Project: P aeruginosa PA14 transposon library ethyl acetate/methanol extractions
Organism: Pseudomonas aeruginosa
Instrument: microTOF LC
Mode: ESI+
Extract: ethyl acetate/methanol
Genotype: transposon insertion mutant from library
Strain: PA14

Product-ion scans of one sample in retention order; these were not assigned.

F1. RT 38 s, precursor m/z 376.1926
strong (>30%): 181.095 229.156 239.140 294.181 312.193
medium (5-30%): 114.093 118.090 125.070 135.094 136.077 153.107 217.092 227.134 230.157 233.131 240.147 267.133 268.138 285.140 295.177 313.197 317.086

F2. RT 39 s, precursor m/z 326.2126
strong (>30%): 213.125
medium (5-30%): 70.065 86.096 116.072 183.149 188.076 214.130 215.140 229.160
weak (<5%): 117.081 312.326

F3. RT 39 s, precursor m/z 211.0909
strong (>30%): 168.069 183.091 196.065 211.088
medium (5-30%): 169.072 182.082 184.095 197.072
weak (<5%): 167.057 181.078

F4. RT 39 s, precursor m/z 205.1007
strong (>30%): 115.055 117.062 118.066 130.064 143.074 146.060
medium (5-30%): 91.055 116.062 127.060 132.083 142.066 144.079 147.064 159.092 170.059 188.072
weak (<5%): 92.058 114.039 134.061 145.080

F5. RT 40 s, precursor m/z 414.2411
strong (>30%): 147.076 213.125 244.130
medium (5-30%): 70.067 130.051 143.118 214.125 227.103 245.135
weak (<5%): 84.044 86.097

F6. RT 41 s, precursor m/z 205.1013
strong (>30%): 115.057 118.066 142.068 143.075 144.079 146.061
medium (5-30%): 86.097 91.054 117.061 119.067 130.067 132.080 140.055 141.060 147.065 159.092 160.084 170.062 186.099 188.070
weak (<5%): 104.051 145.077

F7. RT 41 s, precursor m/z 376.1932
strong (>30%): 153.106 181.099 229.159 239.139 312.193
medium (5-30%): 125.071 136.077 155.088 174.032 188.078 193.126 197.127 210.065 218.097 220.138 233.128 246.083 253.077 267.139 294.181 295.184 313.195

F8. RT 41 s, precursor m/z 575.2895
strong (>30%): 120.083 217.135 245.130 331.161 428.211
medium (5-30%): 70.065 115.089 169.057 185.161 198.130 215.106 216.096 226.122 234.110 244.123 279.062 305.124 314.137 332.172 342.194 393.862 429.218

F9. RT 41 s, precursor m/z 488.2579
strong (>30%): 217.136 229.157 244.131 245.134 341.186
medium (5-30%): 98.064 120.081 147.076 181.098 187.144 195.118 201.123 211.146 213.117 215.141 218.150 227.103 233.129 262.109 330.157 342.193 432.142

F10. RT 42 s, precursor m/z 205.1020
strong (>30%): 118.067 142.066 143.075 144.079 146.061
medium (5-30%): 91.056 115.056 116.061 117.061 119.067 130.067 131.075 132.081 145.089 147.068 159.093 160.080 161.081 170.062 188.074
weak (<5%): 186.090 189.076

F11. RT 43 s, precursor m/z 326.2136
strong (>30%): 213.125
medium (5-30%): 70.063 116.069 183.154 214.132 215.138 229.152
weak (<5%): 110.071 196.161 220.079

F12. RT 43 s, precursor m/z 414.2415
strong (>30%): 213.125 244.133
medium (5-30%): 116.074 141.105 143.119 147.078 171.146 199.148 214.126 215.124 227.109 245.129
weak (<5%): 70.065 148.077 203.032 229.159 269.101 292.171

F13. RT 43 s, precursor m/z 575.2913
strong (>30%): 217.130 226.122 245.134 331.164 428.210
medium (5-30%): 70.070 71.068 120.083 171.076 198.130 261.130 269.132 296.117 313.153 314.142 332.165 347.164 375.214 429.212 430.207 445.104 470.246

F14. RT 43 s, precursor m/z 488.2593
strong (>30%): 116.069 217.134 229.157 244.130 245.127 341.183
medium (5-30%): 86.099 120.084 141.097 147.077 180.122 181.094 188.078 212.151 213.128 218.137 227.097 230.162 240.100 246.052 259.085 342.195

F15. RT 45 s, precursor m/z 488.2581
strong (>30%): 217.134 229.156 244.131 245.133 341.182
medium (5-30%): 120.081 129.063 147.075 155.079 181.096 183.152 197.128 218.142 227.113 245.218 246.131 261.128 263.083 285.122 315.669 331.154 351.130

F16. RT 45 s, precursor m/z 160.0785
strong (>30%): 160.077
medium (5-30%): 71.942 77.040 84.960 102.039 103.039 105.041 115.055 116.055 117.056 118.062 126.125 130.071 131.076 142.068
weak (<5%): 92.052

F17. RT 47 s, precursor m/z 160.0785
strong (>30%): 160.076
medium (5-30%): 77.035 93.058 117.053 118.000 131.071 132.045
weak (<5%): 144.051

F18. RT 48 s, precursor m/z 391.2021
strong (>30%): 197.128
medium (5-30%): 70.067 86.097 120.079 141.143 147.079 149.023 170.061 196.063 210.086 215.057 217.137 228.107 243.118 244.134 245.107 248.083 277.988 286.145 292.117 311.099 325.127

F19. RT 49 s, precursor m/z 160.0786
strong (>30%): 160.076
medium (5-30%): 77.040 79.056 90.051 95.048 105.067 117.058 118.066 130.064 131.069 142.061 145.052
weak (<5%): 89.038 92.052 115.062

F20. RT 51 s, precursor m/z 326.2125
strong (>30%): 213.124
medium (5-30%): 70.065 86.096 98.060 116.065 183.148 211.144 214.129 215.143 229.156
weak (<5%): 199.105

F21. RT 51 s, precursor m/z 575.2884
strong (>30%): 217.125 234.108 245.131 331.162 428.213
medium (5-30%): 70.065 71.068 120.084 211.112 213.751 214.123 216.096 226.113 231.115 264.140 314.152 323.159 332.153 341.181 385.144 429.211 442.228

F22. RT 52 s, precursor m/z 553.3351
strong (>30%): 244.130 245.131
medium (5-30%): 130.056 147.079 183.148 199.145 208.104 211.141 213.083 227.117 272.079 283.158 297.124 304.099 310.210 314.119 321.131 322.145 339.194 343.200 356.164 386.120

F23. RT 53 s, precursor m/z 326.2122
strong (>30%): 213.124
medium (5-30%): 70.065 86.096 107.050 116.074 183.153 197.135 211.147 214.133 215.139 241.119
weak (<5%): 69.036 125.075 147.026 162.029 196.072 229.158 242.022

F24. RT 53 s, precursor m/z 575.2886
strong (>30%): 120.082 217.136 226.124 245.129 331.155 428.213 429.225
medium (5-30%): 173.133 190.067 197.131 198.124 218.136 220.078 225.127 227.179 229.964 234.113 246.129 277.085 313.171 323.167 442.244

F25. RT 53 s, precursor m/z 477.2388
strong (>30%): 151.064 214.056 229.155
medium (5-30%): 124.041 150.055 157.100 162.110 168.072 230.158 233.128 249.093 283.098 298.194 309.672 326.081 326.991 327.141 337.107 341.039 391.147 413.224 434.251

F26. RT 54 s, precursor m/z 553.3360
strong (>30%): 244.134
medium (5-30%): 70.065 85.083 102.051 147.079 183.149 197.127 211.140 245.134 252.094 262.048 283.026 287.083 299.119 316.190 339.146 392.131 404.047 423.192 433.163 485.728 553.344

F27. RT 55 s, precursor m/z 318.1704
strong (>30%): 70.066 227.117 300.172
medium (5-30%): 82.065 120.086 130.065 133.091 147.111 148.988 154.041 158.054 160.077 165.110 181.095 185.022 203.123 217.128 225.127 244.163 262.058 295.065 301.176

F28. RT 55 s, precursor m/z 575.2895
strong (>30%): 217.131 226.122 331.164 428.217 429.214
medium (5-30%): 70.076 120.079 182.129 198.121 201.133 216.102 218.136 229.158 232.153 234.113 244.129 245.129 306.975 317.120 329.144 342.182 447.262

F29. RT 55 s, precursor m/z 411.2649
strong (>30%): 171.150 213.125
medium (5-30%): 72.082 116.071 120.079 149.027 182.086 183.077 184.979 188.060 201.138 214.124 216.044 218.068 230.002 240.047 245.150 261.125 287.159 348.151 349.016 349.162

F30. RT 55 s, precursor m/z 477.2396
strong (>30%): 151.067 214.053 229.158
medium (5-30%): 69.033 134.070 144.081 150.054 154.049 179.088 181.133 217.099 218.115 230.162 245.090 249.082 268.109 283.107 297.135 317.097 365.085 378.129 451.203
